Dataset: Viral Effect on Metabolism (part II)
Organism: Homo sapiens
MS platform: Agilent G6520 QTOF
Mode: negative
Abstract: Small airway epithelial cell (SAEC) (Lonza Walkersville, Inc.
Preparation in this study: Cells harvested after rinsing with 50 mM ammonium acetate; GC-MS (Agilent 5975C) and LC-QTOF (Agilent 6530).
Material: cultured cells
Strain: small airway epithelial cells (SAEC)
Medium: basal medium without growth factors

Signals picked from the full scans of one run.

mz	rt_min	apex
318.144	6.24	8.0e2
277.046	6.24	7.6e2
444.972	6.26	1.6e3
265.148	6.26	1.4e3
155.946	6.26	1.2e3
289.072	6.26	9.9e2
125.009	6.26	9.3e2
289.116	6.26	8.0e2
194.905	6.27	1.5e3
307.011	6.27	1.0e3
244.989	6.29	1.0e3
156.948	6.29	9.3e2
185.153	6.29	8.8e2
365.109	6.31	8.8e2
447.274	6.31	8.4e2
194.936	6.32	1.7e3
265.028	6.32	8.9e2
383.122	6.36	7.5e2
257.046	6.37	9.8e2
301.069	6.41	9.2e2
311.168	6.42	1.5e3
137.025	6.42	1.4e3
372.109	6.42	1.0e3
234.050	6.42	9.4e2
165.021	6.42	9.0e2
145.032	6.42	8.0e2
265.025	6.44	1.2e3
347.012	6.44	9.7e2
430.978	6.46	1.4e3
339.198	6.46	9.4e2
352.855	6.46	9.0e2
352.038	6.47	1.5e3
366.053	6.47	1.1e3
334.140	6.47	8.9e2
291.100	6.51	1.3e3
414.252	6.51	9.4e2
263.104	6.51	9.0e2
344.980	6.52	1.0e3
235.042	6.54	9.7e2
325.184	6.56	1.8e3
881.023	6.56	1.4e3
347.012	6.56	1.3e3
432.262	6.56	9.1e2
271.009	6.56	9.0e2
307.013	6.56	8.1e2
217.000	6.56	7.8e2
780.034	6.56	7.7e2
383.118	6.56	7.6e2
194.057	6.57	1.0e3
867.003	6.57	9.1e2
386.814	6.57	8.5e2
352.040	6.57	8.3e2
419.237	6.57	7.7e2
365.108	6.59	9.9e2
258.921	6.61	1.2e3
257.238	6.61	8.3e2
265.031	6.62	1.1e3
205.053	6.66	1.7e3
194.905	6.66	1.4e3
220.062	6.66	1.1e3
192.902	6.66	7.6e2
125.008	6.67	1.2e3
293.177	6.67	7.8e2
969.001	6.69	1.2e3
262.075	6.69	9.8e2
327.013	6.69	8.4e2
233.001	6.71	1.6e3
297.152	6.71	8.0e2
248.051	6.72	1.4e3
112.985	6.72	1.2e3
183.007	6.74	1.2e3
174.956	6.74	1.2e3
307.011	6.74	1.0e3
165.021	6.74	9.4e2
217.006	6.76	8.2e2
249.976	6.76	8.0e2
257.049	6.77	1.2e3
265.025	6.77	1.1e3
327.016	6.77	9.5e2
208.934	6.79	1.6e3
271.013	6.79	1.0e3
185.153	6.79	8.5e2
381.085	6.81	8.5e2
269.247	6.84	1.3e3
156.950	6.84	1.1e3
210.921	6.84	1.1e3
186.974	6.84	8.6e2
307.015	6.87	1.1e3
286.912	6.91	8.4e2
263.047	6.92	1.6e3
194.905	6.92	1.3e3
271.007	6.96	1.2e3
388.814	6.96	1.0e3
352.858	6.96	8.8e2
351.097	6.97	1.0e3
173.957	6.99	1.4e3
461.287	6.99	8.2e2
282.252	6.99	7.8e2
881.022	7.02	1.2e3
447.271	7.02	1.1e3
192.069	7.04	1.0e3
334.143	7.04	8.2e2
352.855	7.06	1.0e3
307.015	7.06	9.4e2
287.099	7.06	8.4e2
180.995	7.09	1.8e3
354.853	7.09	1.0e3
205.159	7.09	7.8e2
116.073	7.11	1.3e3
119.135	7.11	1.3e3
419.241	7.11	7.6e2
194.057	7.12	1.2e3
194.937	7.14	1.6e3
196.994	7.16	8.2e2
325.183	7.17	1.3e3
220.065	7.17	1.3e3
244.986	7.17	9.4e2
345.090	7.17	8.9e2
365.111	7.19	9.2e2
212.071	7.19	8.0e2
210.925	7.21	8.7e2
416.272	7.21	8.5e2
291.102	7.22	9.7e2
248.051	7.24	1.5e3
580.962	7.24	9.3e2
211.064	7.26	1.7e3
271.009	7.26	9.2e2
132.998	7.27	9.3e2
261.057	7.29	1.6e3
210.920	7.29	1.3e3
192.071	7.29	9.8e2
125.010	7.31	9.4e2
217.071	7.32	1.2e3
194.060	7.32	8.6e2
351.094	7.34	1.1e3
581.370	7.34	7.7e2
231.086	7.34	7.7e2
265.026	7.36	1.5e3
250.143	7.36	8.0e2
233.002	7.37	1.7e3
294.982	7.37	7.5e2
134.973	7.39	9.0e2
419.235	7.39	8.3e2
256.033	7.39	7.6e2
234.047	7.41	1.1e3
156.951	7.41	1.1e3
305.031	7.41	7.8e2
388.814	7.42	1.0e3
234.999	7.42	8.6e2
257.044	7.44	1.4e3
217.008	7.44	7.8e2
292.989	7.44	7.8e2
365.264	7.46	1.5e3
262.074	7.46	1.1e3
327.014	7.46	1.1e3
344.986	7.47	1.1e3
271.015	7.47	1.0e3
499.968	7.47	8.3e2
269.245	7.49	1.3e3
183.006	7.49	1.3e3
287.099	7.49	9.0e2
217.076	7.51	1.2e3
213.185	7.51	8.4e2
242.177	7.52	7.9e2
145.033	7.54	7.9e2
176.929	7.54	7.7e2
448.264	7.54	7.6e2
156.987	7.56	7.7e2
116.073	7.57	9.6e2
289.073	7.57	9.6e2
244.983	7.57	7.6e2
271.009	7.59	1.2e3
351.093	7.59	1.1e3
231.089	7.61	8.1e2
261.054	7.62	1.8e3
199.170	7.62	1.5e3
416.268	7.62	1.1e3
607.382	7.62	8.1e2
248.056	7.66	1.3e3
165.020	7.66	1.0e3
263.040	7.69	1.6e3
248.049	7.69	1.3e3
691.974	7.71	7.7e2
294.986	7.71	7.6e2
185.154	7.71	7.6e2
544.964	7.72	1.6e3
269.247	7.72	1.1e3
194.056	7.72	9.6e2
215.037	7.76	1.6e3
194.936	7.76	1.4e3
183.008	7.76	1.1e3
341.028	7.76	9.0e2
984.996	7.77	7.9e2
316.062	7.79	8.8e2
448.260	7.81	7.6e2
581.366	7.82	1.0e3
394.974	7.84	1.6e3
271.016	7.86	1.0e3
365.110	7.86	8.9e2
212.073	7.86	8.1e2
263.102	7.86	7.7e2
311.167	7.87	1.1e3
271.010	7.87	9.4e2
347.087	7.87	8.2e2
132.997	7.89	1.3e3
261.055	7.91	1.6e3
194.986	7.91	1.1e3
263.040	7.92	1.7e3
244.986	7.92	8.8e2
407.278	7.92	8.6e2
287.099	7.94	8.2e2
433.296	7.96	1.3e3
210.922	7.96	9.5e2
248.054	7.97	1.4e3
263.044	7.99	1.5e3
208.933	7.99	1.2e3
257.047	7.99	1.2e3
265.146	7.99	9.6e2
234.999	8.01	8.1e2
365.113	8.01	7.8e2
161.010	8.02	1.4e3
208.935	8.02	9.3e2
125.040	8.06	1.2e3
174.959	8.06	9.9e2
214.144	8.07	1.4e3
263.100	8.07	8.7e2
294.983	8.07	8.3e2
630.957	8.07	8.0e2
307.011	8.09	1.0e3
265.024	8.09	9.2e2
165.021	8.11	1.3e3
265.150	8.11	1.0e3
194.057	8.11	1.0e3
132.995	8.11	8.4e2
116.072	8.12	1.1e3
287.102	8.12	1.0e3
327.015	8.14	1.2e3
305.027	8.14	8.3e2
233.001	8.16	1.7e3
205.053	8.17	1.5e3
407.277	8.17	8.8e2
125.035	8.21	1.0e3
156.951	8.21	9.5e2
248.049	8.22	1.3e3
211.065	8.24	1.7e3
269.043	8.24	1.4e3
174.956	8.24	1.1e3
119.136	8.26	1.3e3
334.145	8.26	8.7e2
196.997	8.27	9.9e2
220.064	8.27	9.9e2
239.056	8.27	9.8e2
968.999	8.29	8.8e2
265.147	8.32	1.1e3
234.998	8.32	1.0e3
244.985	8.32	8.3e2
231.087	8.34	1.5e3
289.073	8.34	8.9e2
263.042	8.36	1.6e3
275.106	8.36	1.3e3
269.244	8.36	1.2e3
207.199	8.36	1.2e3
262.075	8.36	9.1e2
347.011	8.37	1.2e3
325.184	8.37	1.1e3
984.987	8.37	1.1e3
311.166	8.37	9.9e2
956.975	8.37	9.1e2
339.201	8.37	7.6e2
129.091	8.39	1.2e3
447.271	8.39	9.9e2
419.241	8.39	7.7e2
386.817	8.41	9.0e2
365.106	8.41	8.3e2
128.034	8.41	8.2e2
194.934	8.42	1.3e3
215.034	8.42	1.2e3
271.011	8.44	8.8e2
156.948	8.44	8.6e2
194.938	8.46	1.5e3
248.053	8.46	1.2e3
416.270	8.47	7.7e2
388.814	8.49	7.8e2
194.056	8.51	9.9e2
388.816	8.51	8.6e2
257.045	8.52	1.2e3
262.071	8.54	8.3e2
176.928	8.54	8.1e2
231.087	8.56	1.3e3
116.999	8.56	8.5e2
265.147	8.57	9.4e2
416.265	8.57	8.3e2
205.054	8.59	1.6e3
210.920	8.59	8.9e2
185.154	8.59	7.5e2
212.072	8.61	8.2e2
344.985	8.62	1.2e3
192.069	8.62	1.1e3
244.985	8.64	9.6e2
291.102	8.66	1.2e3
138.019	8.67	9.1e2
388.129	8.67	8.7e2
265.027	8.69	1.4e3
234.999	8.69	1.2e3
250.982	8.69	8.9e2
263.046	8.71	1.5e3
307.010	8.71	1.4e3
286.911	8.71	9.6e2
354.853	8.71	8.2e2
208.934	8.72	1.5e3
125.041	8.72	1.1e3
305.022	8.72	9.8e2
316.064	8.72	9.4e2
194.985	8.74	9.9e2
341.028	8.77	1.1e3
249.972	8.77	7.8e2
276.048	8.79	1.3e3
250.039	8.79	9.5e2
263.041	8.82	1.6e3
269.247	8.82	1.1e3
234.048	8.82	1.1e3
461.287	8.82	8.0e2
340.036	8.82	8.0e2
194.054	8.84	7.9e2
258.923	8.86	9.4e2
239.056	8.87	1.1e3
116.999	8.87	8.9e2
194.934	8.89	1.4e3
248.048	8.91	1.6e3
183.007	8.91	1.1e3
706.989	8.91	8.4e2
419.236	8.91	8.3e2
344.983	8.94	1.2e3
210.916	8.94	8.8e2
265.149	8.94	8.1e2
339.198	8.94	7.9e2
125.039	8.96	1.5e3
231.086	8.96	1.4e3
594.961	8.96	1.3e3
347.010	8.96	9.0e2
173.957	8.97	1.4e3
291.100	8.99	1.0e3
165.022	8.99	9.9e2
985.000	8.99	7.8e2
969.005	8.99	7.6e2
315.252	8.99	7.5e2
271.012	9.01	1.1e3
305.029	9.01	8.6e2
194.938	9.02	1.5e3
307.014	9.02	1.2e3
316.059	9.04	7.7e2
176.984	9.07	1.2e3
327.018	9.09	1.2e3
419.242	9.09	8.7e2
261.057	9.11	1.3e3
156.950	9.11	1.0e3
316.064	9.11	7.7e2
372.109	9.11	7.6e2
265.147	9.12	1.0e3
257.238	9.12	8.6e2
161.011	9.16	1.2e3
194.906	9.16	9.3e2
192.902	9.16	7.8e2
254.026	9.16	7.6e2
347.010	9.17	8.8e2
316.061	9.17	7.8e2
174.956	9.19	1.1e3
291.101	9.19	1.0e3
307.015	9.19	9.0e2
119.976	9.19	7.7e2
286.103	9.21	1.3e3
194.985	9.21	1.2e3
156.986	9.21	8.1e2
311.169	9.22	9.3e2
132.996	9.22	9.2e2
294.984	9.22	8.8e2
121.030	9.24	1.8e3
275.105	9.24	1.6e3
351.093	9.26	1.1e3
119.135	9.26	1.1e3
194.058	9.26	1.0e3
234.049	9.26	1.0e3
489.296	9.26	8.7e2
289.077	9.26	8.5e2
114.925	9.26	8.5e2
291.097	9.27	9.3e2
494.964	9.31	1.2e3
325.187	9.31	8.6e2
116.999	9.31	8.3e2
318.148	9.32	1.0e3
138.019	9.34	8.1e2
217.008	9.36	8.5e2
271.017	9.36	8.1e2
276.050	9.37	1.0e3
173.959	9.39	1.1e3
174.954	9.39	1.1e3
129.092	9.39	9.9e2
352.034	9.39	7.9e2
220.065	9.41	1.2e3
461.284	9.41	7.8e2
